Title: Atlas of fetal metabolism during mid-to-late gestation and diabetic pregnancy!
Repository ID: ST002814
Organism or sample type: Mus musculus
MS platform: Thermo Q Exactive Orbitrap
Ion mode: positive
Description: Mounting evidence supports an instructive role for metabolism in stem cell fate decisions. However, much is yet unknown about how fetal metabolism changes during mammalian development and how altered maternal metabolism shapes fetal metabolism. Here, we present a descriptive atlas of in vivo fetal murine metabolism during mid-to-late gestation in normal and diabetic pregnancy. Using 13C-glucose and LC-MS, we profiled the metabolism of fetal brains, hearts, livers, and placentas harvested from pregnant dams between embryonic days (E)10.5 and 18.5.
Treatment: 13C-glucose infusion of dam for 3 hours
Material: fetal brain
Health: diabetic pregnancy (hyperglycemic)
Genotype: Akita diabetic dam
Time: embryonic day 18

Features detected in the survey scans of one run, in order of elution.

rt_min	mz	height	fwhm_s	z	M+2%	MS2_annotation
1.87	241.1901	3.8e6	15	1	-
1.87	344.2262	3.4e5	12	-	-
1.87	468.3064	3.3e5	21	-	-
1.87	282.1573	2.8e5	21	-	-
1.92	135.1011	2.2e6	12	-	-
1.92	229.1902	1.4e6	12	1	-
1.92	300.2001	6.8e5	15	-	-
1.92	190.1432	6.1e5	12	-	-
1.92	152.1276	5.7e5	19	-	-
1.92	302.1948	2.8e5	9	-	-
1.92	170.1534	2.3e5	15	-	-
1.97	192.1587	1.4e8	12	1	-	Triisopropanolamine, C9H21NO3 [M+H]+
1.97	256.1298	4.6e6	12	1	-
1.97	174.1482	2.4e6	15	1	-
1.97	143.1061	1.4e6	12	-	-
1.97	185.1166	9.6e5	12	-	-
1.97	167.1060	9.2e5	12	-	-
1.97	215.1745	6.0e5	12	-	-
1.97	88.0752	4.3e5	12	-	-
1.97	218.1550	3.0e5	9	-	-
1.97	238.1193	2.2e5	12	-	-
1.97	201.1486	2.2e5	9	-	-
2.02	201.1589	3.1e7	12	1	-
2.02	184.1326	2.0e6	12	-	-
2.02	247.1655	1.6e6	12	1	-
2.02	156.1377	5.8e5	12	-	-
2.02	195.1221	4.6e5	9	-	-
2.02	310.2210	3.7e5	13	-	-
2.02	160.1326	3.6e5	13	-	-
2.02	202.1431	3.5e5	16	-	-
2.02	185.1277	2.6e5	9	-	-
2.02	174.1118	2.3e5	25	-	-
2.08	187.1435	1.4e6	19	-	-
2.08	118.0861	9.3e5	67	-	-
2.08	385.3407	4.4e5	19	1	-
2.08	190.1067	3.8e5	157	1	-	C8H16NO4+
2.08	260.1845	2.5e5	25	-	-
2.08	114.0913	2.3e5	25	-	-	C6H12NO+
2.13	104.0707	1.4e6	166	-	-
2.13	192.0683	3.7e5	35	-	-
2.18	198.0519	2.5e6	19	1	-	C5H13NO5P+
2.18	181.0254	1.5e6	19	1	-
2.24	222.0517	3.8e5	22	-	-
2.34	298.0955	1.7e6	32	1	4	5'-methylthioadenosine, C11H15N5O3S [M+H]+
2.45	148.0421	6.0e5	42	1	4	C5H10NO2S+
2.56	123.0551	5.1e6	26	1	-	C6H6N2O [M+H]+
2.66	153.0653	1.6e6	32	1	1	C7H8N2O2 [M+H]+
2.71	250.0923	2.6e5	32	1	-
2.71	246.1689	2.1e5	55	-	-
2.82	234.0761	9.0e5	103	1	-
3.04	232.1534	2.1e6	48	1	-	C11H22NO4+
3.09	234.1600	6.5e5	48	1	9
3.15	283.1024	3.3e5	39	1	-
3.15	151.0609	2.3e5	39	1	-
3.26	132.0651	3.2e5	13	-	-
3.31	242.0989	1.6e6	42	1	-	pantothenic acid, C9H17NO5 [M+Na]+
3.36	134.0266	3.8e5	39	1	-
3.52	220.1170	1.6e7	49	1	1	pantothenic acid, C9H17NO5 [M+H]+
3.52	268.1028	8.5e5	39	1	2	C10H14N5O4+
3.52	132.0652	6.6e5	16	-	-	C5H10NO3+
3.52	323.1798	2.8e5	49	1	-
3.52	202.1067	2.6e5	52	1	-
3.57	258.1074	3.4e5	39	1	-
3.63	245.1485	2.2e5	55	1	-
3.68	168.0319	2.9e5	32	1	7
3.74	136.0614	1.0e6	32	1	-	C5H6N5+
3.74	132.0652	6.7e5	22	1	5	C5H10NO3+
3.74	218.1379	4.2e5	42	-	-
3.85	141.0654	1.6e6	35	1	1	C6H9N2O2+
3.90	114.0661	6.3e6	32	1	-
3.90	166.0724	9.8e5	35	1	-
3.95	158.1170	2.3e6	35	1	-
3.95	118.0861	7.6e5	61	-	-
3.95	229.1537	2.5e5	45	1	-
3.95	166.1428	2.5e5	25	-	-
4.00	166.0856	2.7e7	22	1	-	C9H12NO2+
4.00	120.0806	3.1e6	22	1	-	C8H10N+
4.00	377.1723	4.6e5	22	1	4
4.06	241.1536	5.5e5	111	1	-
4.06	226.0813	4.7e5	29	1	-
4.06	166.1101	2.3e5	19	1	-
4.11	298.1132	5.9e5	38	1	-
4.22	137.0803	1.3e6	22	1	-
4.22	154.1068	4.3e5	22	1	-
4.27	88.0760	9.2e5	9	1	-
4.27	302.1234	5.0e5	19	1	-
4.32	240.1081	5.1e5	32	1	-
4.32	262.1637	2.8e5	38	1	-
4.38	137.0453	8.3e6	26	1	-
4.43	144.1014	4.8e6	32	1	-	C7H14NO2+
4.43	268.1392	1.9e6	29	1	1
4.43	219.0966	6.8e5	29	1	22
4.43	228.0969	4.9e5	29	1	-
4.43	112.0505	4.7e5	22	1	-
4.43	343.1881	3.4e5	54	1	-
4.43	132.0849	2.7e5	13	-	-
4.49	162.0755	3.5e6	26	1	15	Glutamic acid gamma methyl ester, C6H11NO4 [M+H]+
4.49	209.0912	1.5e6	26	1	-	Kynurenine, C10H12N2O3 [M+H]+
4.49	132.0617	2.3e5	26	-	-
4.54	159.0272	5.1e5	35	-	-
